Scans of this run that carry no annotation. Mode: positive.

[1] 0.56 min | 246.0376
above 25% of base peak: [246.0405]
5-25%: [84.0446,84.0795,88.0780,90.0430,98.0613,115.0054,127.0880,132.1149,133.0136,136.9373,147.0079,156.8924,157.0947,159.8314,160.0702,172.1006,200.0312,201.0979,205.0826,208.0029,209.0467,211.0284,234.1171]

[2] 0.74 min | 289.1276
above 25% of base peak: [289.1262]
5-25%: [82.0721,85.0127,86.0959,98.9772,116.0537,125.0600,128.1085,130.0512,137.0661,141.0998,149.0091,157.0174,172.1001,180.9939,199.1451,213.0916,219.1306,231.1376,243.1245,248.9178,251.1014,258.1475,273.1525,287.1656]

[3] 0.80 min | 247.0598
above 25% of base peak: [85.0359,87.1010,133.0301,138.0950,140.9114,144.1264,159.0897,166.0788,171.0351,177.0403,179.0070,184.0753,185.0661,187.1040,199.0955,202.8745,203.0885,212.0842,229.1176,245.0616,245.1473,247.0630]
5-25%: [159.0356,184.0497,187.0533]

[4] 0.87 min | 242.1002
above 25% of base peak: [242.1023]
5-25%: [86.0982,101.0504,107.0581,145.0410,149.0367,158.0890,163.0995,174.9472,182.0312,196.9166,199.9727,207.1141,215.0026,215.1390,216.1325,217.9581,224.0806,225.1304,231.0757,235.0936]
below 5%: [177.0725]

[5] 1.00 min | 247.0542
above 25% of base peak: [98.9840,116.0708,133.0516,144.0835,157.0347,165.0131,173.9941,177.0433,188.1281,193.0365,201.1253,202.0128,229.1200,245.0683]
5-25%: [101.0585,160.8967,187.0483,201.0989,229.0558]

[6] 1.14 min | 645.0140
above 25% of base peak: [173.0942,204.9914,360.0332,399.1507,437.0749,449.0702,465.7272,528.3051,548.4426,553.7197,567.3272,568.9222,576.3078,579.2955,593.6819,603.0042,604.0980,605.4611,619.0912,645.0130]

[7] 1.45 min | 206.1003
above 25% of base peak: [146.0593,188.0727]
5-25%: [117.0702,118.0638,132.0786,143.0713,144.0847,147.0645,170.0598,188.0361,189.0722]
below 5%: [93.0679,120.0906,130.0707,134.0729,142.0668,159.0945,167.0386,178.9812,194.8967,195.0179,202.9961]

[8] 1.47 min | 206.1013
above 25% of base peak: [146.0592,188.0704]
5-25%: [118.0668,132.0817,143.0755,144.0800,159.0931,189.0709]
below 5%: [80.0490,117.0715,138.0204,145.0658,145.0850,147.0625,148.0668,155.0615,160.0842,170.0548,186.7733,188.0343,188.1615,206.0999]

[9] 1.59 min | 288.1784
above 25% of base peak: [158.0921]
5-25%: [84.0829,101.0587,113.9681,115.0384,130.0854,136.9326,139.0014,141.0508,149.0266,159.0094,173.0962,198.1173,200.9868,205.0394,219.1479,222.0648,227.8817,249.0044,249.9716,256.9344,257.0833,270.1350,271.0807,277.0986,281.9234,286.1664]
below 5%: [238.9467]

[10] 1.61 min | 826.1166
above 25% of base peak: [622.0273]
5-25%: [146.0587,182.0540,188.0711,190.0758,205.0984,247.9360,268.9769,331.0083,349.9700,353.9545,393.9621,398.1573,403.1390,407.2029,477.9920,490.1804,513.5751,622.0869,670.0895,684.9822,694.6192,708.9598,714.1150,787.8939]
below 5%: [200.0701,206.0933,207.9889,269.9368,309.9520,317.1153,319.9992,516.9044,566.9079,591.8536,804.1940]

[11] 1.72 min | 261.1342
above 25% of base peak: [131.0674,132.1049,197.0905,214.0554,215.1341,248.1577]
5-25%: [84.0454,86.0947,121.0323,121.0648,130.0481,153.9059,154.0623,194.9937,201.0081,234.9679,242.1773,256.1710,259.1482]

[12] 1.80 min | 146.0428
above 25% of base peak: [104.0301,126.0451,133.0336,135.0484,146.0413]
5-25%: [86.9730,90.9496,100.0274,104.0079,114.9718,117.0447,120.0248,122.0194,125.0462,125.9885,133.9621]

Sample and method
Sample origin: Homo sapiens
MS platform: maXis
Study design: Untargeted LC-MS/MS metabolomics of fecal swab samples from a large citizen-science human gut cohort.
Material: feces
Extract: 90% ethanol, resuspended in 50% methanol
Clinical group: unhealthy (not otherwise specified)
Study: AmericanGut3K dataset
Keywords: Fecal
